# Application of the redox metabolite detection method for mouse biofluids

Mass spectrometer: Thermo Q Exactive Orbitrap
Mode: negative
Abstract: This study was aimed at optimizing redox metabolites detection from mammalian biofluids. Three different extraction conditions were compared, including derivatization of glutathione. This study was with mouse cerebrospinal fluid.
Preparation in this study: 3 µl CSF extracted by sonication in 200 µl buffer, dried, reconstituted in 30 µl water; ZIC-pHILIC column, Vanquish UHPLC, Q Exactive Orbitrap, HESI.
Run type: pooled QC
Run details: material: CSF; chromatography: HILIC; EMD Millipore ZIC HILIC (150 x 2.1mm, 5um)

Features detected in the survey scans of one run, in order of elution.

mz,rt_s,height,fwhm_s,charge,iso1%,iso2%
417.004,530,3.7e4,4,-,-,-
86.000,531,2.9e5,72,-,-,-
571.000,531,2.6e5,3,1,16,-
100.986,531,2.1e5,30,-,-,-
426.938,531,1.5e5,3,-,-,-
152.989,531,1.2e5,5,-,-,-
260.993,531,8.6e4,3,-,-,-
194.991,531,7.3e4,15,-,-,-
416.948,531,7.0e4,3,-,-,-
229.987,531,5.2e4,3,-,-,-
614.964,531,5.1e4,3,-,-,-
94.993,531,4.6e4,24,-,-,-
171.067,531,4.4e4,107,-,-,-
593.037,531,4.3e4,7,-,-,-
169.087,531,4.0e4,21,-,-,-
299.045,531,3.4e4,8,-,-,-
592.982,531,3.4e4,3,-,-,-
339.058,531,3.4e4,5,-,-,-
362.994,531,3.2e4,5,-,-,-
127.040,531,2.9e4,18,-,-,-
350.976,531,2.8e4,3,-,-,-
149.995,531,2.8e4,14,-,-,-
107.051,533,3.1e4,35,-,-,-
233.191,533,2.8e4,5,-,-,-
407.046,533,2.7e4,6,-,-,-
218.031,533,2.7e4,6,-,-,-
371.024,534,5.4e4,13,-,-,-
112.988,534,1.6e5,15,-,-,-
110.025,534,1.2e5,139,-,-,-
381.026,534,7.5e4,27,-,-,-
791.055,534,6.2e4,10,-,-,-
389.035,534,5.3e4,31,-,-,-
169.124,534,3.9e4,6,-,-,-
93.019,534,3.6e4,8,-,-,-
380.029,534,2.2e4,12,-,-,-
89.025,536,3.1e5,30,-,-,-
129.092,536,1.6e5,19,-,-,-
125.900,536,4.1e4,9,-,-,-
150.003,536,3.8e4,110,-,-,-
410.986,536,3.5e4,11,-,-,-
103.040,536,3.4e4,56,-,-,-
356.032,536,3.0e4,3,-,-,-
386.068,536,2.4e4,4,-,-,-
263.958,536,2.4e4,4,-,-,-
165.020,537,3.0e5,235,-,-,-
571.000,537,2.9e5,4,1,36,-
169.992,537,1.8e5,4,-,-,-
175.086,537,1.6e5,9,-,-,-
190.036,537,1.6e5,22,-,-,-
168.083,537,1.6e5,180,-,-,-
174.962,537,1.5e5,7,-,-,-
175.047,537,1.5e5,12,-,-,-
151.041,537,1.3e5,180,-,-,-
174.998,537,1.2e5,6,-,-,-
259.985,537,9.5e4,4,-,-,-
239.061,537,9.3e4,119,-,-,-
260.993,537,8.6e4,4,-,-,-
102.020,537,8.0e4,12,-,-,-
373.029,537,7.7e4,13,-,-,-
327.035,537,6.8e4,10,-,-,-
319.049,537,6.2e4,4,-,-,-
592.981,537,4.5e4,4,-,-,-
224.083,537,3.7e4,7,-,-,-
564.030,537,3.2e4,19,-,-,-
239.140,537,3.2e4,4,-,-,-
350.976,537,2.6e4,4,-,-,-
362.994,537,2.3e4,6,-,-,-
111.009,539,3.0e5,12,-,-,-
189.005,539,2.2e5,19,-,-,-
115.040,539,1.4e5,145,-,-,-
143.072,539,1.1e5,102,-,-,-
557.059,539,8.5e4,14,-,-,-
375.004,539,8.3e4,12,1,8,-
116.983,539,8.3e4,16,-,-,-
118.041,539,8.0e4,336,-,-,-
154.015,539,5.9e4,7,-,-,-
566.042,539,5.1e4,12,-,-,-
389.004,539,3.5e4,6,-,-,-
254.006,539,3.0e4,4,-,-,-
380.017,539,2.9e4,4,-,-,-
347.043,539,2.8e4,6,-,-,-
76.970,540,3.0e5,56,-,-,-
570.048,540,2.0e5,21,-,-,-
365.038,540,1.9e5,14,1,18,-
389.015,540,1.8e5,21,-,-,-
174.985,540,1.8e5,7,-,-,-
175.057,540,1.7e5,6,-,-,-
73.030,540,1.5e5,24,-,-,-
161.010,540,1.1e5,19,-,-,-
515.233,540,1.0e5,10,-,-,-
131.035,540,8.9e4,25,-,-,-
133.088,540,8.2e4,110,-,-,-
579.042,540,8.1e4,12,-,-,-
469.213,540,7.8e4,14,-,-,-
114.937,540,7.3e4,44,-,-,-
488.207,540,7.2e4,4,-,-,-
356.978,540,7.0e4,4,-,-,-
768.066,540,6.8e4,12,-,-,-
228.998,540,6.6e4,12,-,-,-
442.186,540,5.4e4,7,-,-,-
388.007,540,4.6e4,4,-,-,-
105.936,540,4.6e4,9,-,-,-
587.051,540,4.3e4,12,-,-,-
263.959,540,3.5e4,4,-,-,-
548.052,540,3.2e4,9,-,-,-
209.031,542,2.5e5,18,-,-,-
96.978,542,1.3e5,21,-,-,-
763.057,542,9.3e4,19,-,-,-
157.015,542,8.6e4,12,-,-,-
357.028,542,7.1e4,12,-,-,-
550.062,542,6.9e4,12,-,-,-
371.067,542,5.8e4,25,-,-,-
601.023,542,4.9e4,4,-,-,-
269.213,542,4.7e4,4,-,-,-
369.058,542,4.1e4,9,-,-,-
383.047,542,3.4e4,4,-,-,-
375.016,542,3.1e4,12,-,-,-
363.075,542,3.1e4,9,-,-,-
438.024,542,2.7e4,6,-,-,-
487.202,543,1.3e5,16,-,-,-
71.014,543,3.0e5,19,-,-,-
117.020,543,2.5e5,116,-,-,-
441.182,543,2.2e5,13,-,-,-
112.988,543,2.0e5,15,-,-,-
501.218,543,1.4e5,13,1,30,-
393.050,543,1.4e5,12,1,7,-
393.014,543,1.2e5,15,-,-,-
182.965,543,9.8e4,23,-,-,-
350.050,543,8.7e4,16,-,-,-
228.206,543,8.4e4,6,-,-,-
473.187,543,7.2e4,6,-,-,-
309.175,543,5.4e4,4,-,-,-
436.026,543,4.8e4,7,-,-,-
227.073,543,4.3e4,7,-,-,-
254.221,543,4.1e4,4,-,-,-
241.146,543,4.0e4,4,-,-,-
390.018,543,3.7e4,4,-,-,-
255.000,543,3.5e4,3,-,-,-
485.208,543,3.4e4,7,-,-,-
391.013,543,3.1e4,4,-,-,-
516.236,543,3.1e4,6,-,-,-
276.988,543,3.0e4,3,-,-,-
426.939,545,1.4e5,4,-,-,-
437.022,545,1.3e5,15,-,-,-
319.049,545,5.5e4,3,-,-,-
101.025,545,2.9e5,33,-,-,-
99.009,545,2.8e5,15,-,-,-
85.030,545,2.6e5,21,-,-,-
769.074,545,2.3e5,22,-,-,-
385.064,545,2.1e5,19,-,-,-
277.944,545,2.0e5,16,-,-,-
145.062,545,2.0e5,4,-,-,-
95.981,545,1.7e5,90,-,-,-
368.057,545,1.7e5,21,-,-,-
83.014,545,1.2e5,22,-,-,-
119.035,545,1.1e5,22,-,-,-
264.161,545,1.1e5,205,-,-,-
182.010,545,1.1e5,36,-,-,-
278.003,545,9.9e4,17,-,-,-
259.985,545,8.8e4,3,-,-,-
185.155,545,7.9e4,136,-,-,-
416.948,545,6.5e4,3,-,-,-
535.075,545,5.5e4,12,-,-,-
592.982,545,5.1e4,3,-,-,-
260.993,545,4.9e4,4,-,-,-
259.978,545,4.5e4,3,-,-,-
391.033,545,4.4e4,4,-,-,-
406.010,545,4.3e4,9,-,-,-
459.003,545,4.2e4,7,-,-,-
330.980,545,4.0e4,6,-,-,-
148.034,545,3.9e4,13,-,-,-
364.991,545,3.6e4,4,-,-,-
586.021,545,3.4e4,4,-,-,-
549.059,546,1.4e5,16,-,-,-
86.000,546,1.5e5,6,-,-,-
80.965,546,1.3e5,285,-,-,-
234.992,546,1.3e5,18,-,-,-
196.985,546,1.1e5,388,-,-,-
158.127,546,1.1e5,127,-,-,-
235.171,546,9.6e4,13,-,-,-
124.008,546,9.5e4,15,-,-,-
130.023,546,9.3e4,22,-,-,-
573.031,546,7.9e4,4,-,-,-
366.041,546,4.0e4,4,-,-,-
383.047,546,3.7e4,4,-,-,-
349.042,546,3.7e4,9,-,-,-
262.153,546,3.6e4,4,-,-,-
299.045,546,3.2e4,15,-,-,-
374.032,546,3.2e4,4,-,-,-
127.004,548,2.6e5,19,-,-,-
587.028,548,1.1e5,9,-,-,-
74.991,548,9.8e4,130,-,-,-
72.993,548,8.0e4,35,-,-,-
791.055,548,7.0e4,13,-,-,-
785.042,548,6.6e4,22,-,-,-
263.958,548,5.6e4,4,-,-,-
407.046,548,4.4e4,4,-,-,-
362.050,548,3.7e4,3,-,-,-
433.007,548,3.7e4,4,-,-,-
353.201,548,3.1e4,4,-,-,-
551.056,548,3.0e4,4,-,-,-
565.038,549,1.7e5,15,-,-,-
220.180,549,3.0e5,410,-,-,-
128.036,549,1.9e5,136,-,-,-
128.997,549,1.9e5,94,-,-,-
141.093,549,6.1e4,11,-,-,-
137.025,549,5.2e4,15,-,-,-
145.124,549,4.9e4,20,-,-,-
241.145,549,4.7e4,4,-,-,-
770.076,549,4.4e4,7,-,-,-
169.124,549,4.1e4,24,-,-,-
266.152,549,2.9e4,4,-,-,-
225.186,549,2.6e4,4,-,-,-
265.164,549,2.5e4,4,-,-,-
280.002,549,2.5e4,3,-,-,-
582.035,549,2.4e4,9,-,-,-
185.113,551,1.6e5,404,-,-,-
157.088,551,9.8e4,390,-,-,-
384.020,551,5.7e4,12,-,-,-
200.026,551,5.6e4,11,-,-,-
215.006,551,5.4e4,12,-,-,-
213.187,551,5.1e4,69,-,-,-
174.991,551,4.2e4,9,-,-,-
227.072,551,3.9e4,18,-,-,-
153.093,551,3.8e4,11,-,-,-
339.058,551,3.5e4,4,-,-,-
355.981,551,2.8e4,4,-,-,-
229.977,551,2.4e4,5,-,-,-
175.037,552,2.0e5,11,-,-,-
155.108,552,5.9e4,89,-,-,-
150.002,552,4.4e4,245,-,-,-
262.154,552,3.2e4,9,-,-,-
221.183,552,2.5e4,8,-,-,-
593.039,554,4.3e4,8,-,-,-
123.902,554,1.1e5,156,-,-,-
92.022,554,6.1e4,352,-,-,-
389.005,554,3.9e4,8,-,-,-
99.046,554,3.8e4,27,-,-,-
224.084,554,3.7e4,8,-,-,-
410.987,554,3.6e4,15,-,-,-
88.041,554,3.4e4,91,-,-,-
249.172,554,3.3e4,8,-,-,-
322.023,554,3.2e4,3,-,-,-
125.061,554,2.7e4,9,-,-,-
175.062,554,2.5e4,6,-,-,-
297.244,554,2.2e4,3,-,-,-
374.056,554,2.2e4,5,-,-,-
395.022,555,1.9e5,12,1,13,-
129.093,555,1.4e5,30,-,-,-
143.072,555,8.0e4,180,-,-,-
127.052,555,6.8e4,12,-,-,-
343.078,555,5.5e4,9,-,-,-
103.999,555,4.2e4,72,-,-,-
116.935,555,3.8e4,15,-,-,-
154.088,555,3.3e4,9,-,-,-
107.935,555,3.2e4,24,-,-,-
105.990,555,3.1e4,11,-,-,-
113.061,555,3.0e4,45,-,-,-
166.023,555,2.8e4,56,-,-,-
541.093,555,2.4e4,5,-,-,-
236.988,555,2.4e4,11,-,-,-
395.010,557,3.0e4,14,-,-,-
102.056,557,6.0e4,223,-,-,-
238.021,557,5.7e4,17,-,-,-
194.992,557,4.9e4,12,-,-,-
122.033,557,3.2e4,108,-,-,-
103.040,557,2.5e4,11,-,-,-
223.135,557,2.4e4,14,-,-,-
309.021,557,2.3e4,5,-,-,-
175.012,558,1.1e5,5,-,-,-
167.045,558,8.5e4,12,-,-,-
105.936,558,5.1e4,134,-,-,-
206.989,558,4.7e4,14,-,-,-
172.143,558,3.9e4,61,-,-,-
430.985,558,3.0e4,8,-,-,-
127.041,558,2.9e4,5,-,-,-
179.990,558,2.8e4,15,-,-,-
417.005,558,2.6e4,9,-,-,-
254.999,558,2.6e4,5,-,-,-
318.937,558,2.4e4,11,-,-,-
252.965,558,2.2e4,11,-,-,-
276.993,560,8.4e4,15,1,19,-
250.979,560,3.1e4,18,-,-,-
242.222,560,2.9e4,5,-,-,-
207.037,560,2.7e4,9,-,-,-
426.939,561,1.4e5,3,-,-,-
416.948,561,5.1e4,3,-,-,-
364.992,561,3.5e4,3,-,-,-
350.977,561,3.1e4,3,-,-,-
572.003,561,2.4e4,3,-,-,-
152.989,561,1.1e5,12,-,-,-
259.985,561,8.9e4,3,-,-,-
591.946,561,6.4e4,18,1,30,24
260.003,561,4.8e4,12,-,-,-
163.026,561,4.7e4,18,-,-,-
184.962,561,2.8e4,32,-,-,-
273.009,561,2.3e4,6,-,-,-
547.955,563,4.4e4,9,-,-,-
125.900,563,3.7e4,8,-,-,-
155.072,563,3.0e4,24,-,-,-
212.076,565,2.7e4,39,-,-,-
173.083,565,2.4e4,17,-,-,-
205.161,566,6.9e4,287,-,-,-
171.067,566,4.4e4,284,-,-,-
111.020,566,2.7e4,15,-,-,-
233.192,566,2.3e4,5,-,-,-
307.990,567,2.3e4,5,-,-,-
260.993,567,2.3e4,5,-,-,-
89.025,568,2.3e5,18,-,-,-
257.982,568,1.1e5,5,1,21,-
426.939,568,5.5e4,4,-,-,-
341.110,568,4.4e4,16,-,-,-
93.019,568,4.1e4,9,-,-,-
144.976,568,3.0e4,50,-,-,-
199.135,568,2.9e4,33,-,-,-
459.329,568,2.4e4,14,-,-,-
236.006,569,6.9e4,18,-,-,-
254.016,569,1.9e5,26,-,-,-
101.061,569,1.6e5,63,-,-,-
295.886,569,1.1e5,49,-,-,-
297.884,569,7.7e4,47,-,-,-
175.019,569,7.1e4,6,-,-,-
74.994,569,5.8e4,11,-,-,-
125.901,569,4.6e4,17,-,-,-
298.915,569,4.4e4,32,-,-,-
142.999,569,4.2e4,48,-,-,-
169.088,569,4.0e4,29,-,-,-
294.181,569,3.9e4,4,-,-,-
116.080,569,3.0e4,23,-,-,-
211.135,569,2.6e4,12,-,-,-
90.972,571,1.8e5,18,-,-,-
226.998,571,3.6e4,10,-,-,-
107.051,571,2.9e4,109,-,-,-
166.958,571,2.8e4,26,-,-,-
460.902,572,2.4e4,14,-,-,-
144.031,572,2.2e4,12,-,-,-
213.150,572,2.2e4,23,-,-,-
166.055,574,1.0e5,180,-,-,-
149.098,574,3.1e4,49,-,-,-
277.146,574,2.3e4,30,-,-,-
188.940,575,1.8e5,44,-,-,-
294.905,575,5.8e4,33,-,-,-
116.960,575,4.9e4,291,-,-,-
400.870,575,3.5e4,33,-,-,-
201.114,575,3.2e4,18,-,-,-
220.937,577,3.3e4,15,-,-,-
138.942,577,2.5e4,42,-,-,-
213.144,578,2.6e4,77,-,-,-
268.925,578,2.6e4,14,-,-,-
76.970,580,2.5e5,26,-,-,-
115.004,580,2.0e5,9,-,-,-
228.932,580,2.0e5,40,-,-,-
90.972,580,2.0e5,11,-,-,-
105.020,580,1.0e5,6,-,-,-
96.978,580,8.4e4,8,-,-,-
146.966,580,6.1e4,38,-,-,-
74.994,580,5.5e4,62,-,-,-
174.042,580,4.4e4,17,-,-,-
288.919,580,3.6e4,14,-,-,-
239.141,580,3.6e4,11,-,-,-
175.017,580,2.8e4,6,-,-,-
198.005,580,2.6e4,9,-,-,-
238.890,580,2.6e4,3,-,-,-
100.986,581,2.3e5,27,-,-,-
95.980,581,1.7e5,11,-,-,-
204.914,581,7.9e4,38,-,-,-
104.036,581,4.9e4,14,-,-,-
137.036,581,4.6e4,105,-,-,-
320.897,581,4.3e4,30,-,-,-
312.915,581,3.7e4,24,-,-,-
310.879,581,2.8e4,31,-,-,-
312.903,581,2.6e4,10,-,-,-
158.977,581,2.4e4,21,-,-,-
159.103,581,2.4e4,8,-,-,-
131.072,581,2.3e4,24,-,-,-
350.871,581,2.3e4,7,-,-,-
121.030,583,2.9e5,9,-,-,-
128.036,583,1.7e5,11,-,-,-
122.968,583,1.3e5,60,-,-,-
162.961,583,1.3e5,42,-,-,-
134.048,583,5.7e4,223,-,-,-
244.906,583,5.6e4,29,-,-,-
152.060,583,3.9e4,14,-,-,-
280.905,583,2.7e4,41,-,-,-
221.183,583,2.4e4,18,-,-,-
112.041,583,2.3e4,33,-,-,-
124.041,583,2.2e4,58,-,-,-
89.025,584,2.6e5,11,-,-,-
129.092,584,1.5e5,11,-,-,-
328.880,584,6.8e4,33,-,-,-
116.036,584,2.6e4,37,-,-,-
213.982,584,2.4e4,27,-,-,-
155.947,584,2.2e4,15,-,-,-
140.979,586,1.2e5,108,-,-,-
334.897,586,5.5e4,33,-,-,-
256.891,586,2.5e4,9,-,-,-
156.944,587,1.8e5,99,-,-,-
306.986,587,1.2e5,3,-,-,-
175.032,587,1.1e5,6,-,-,-
426.940,587,3.5e4,3,-,-,-
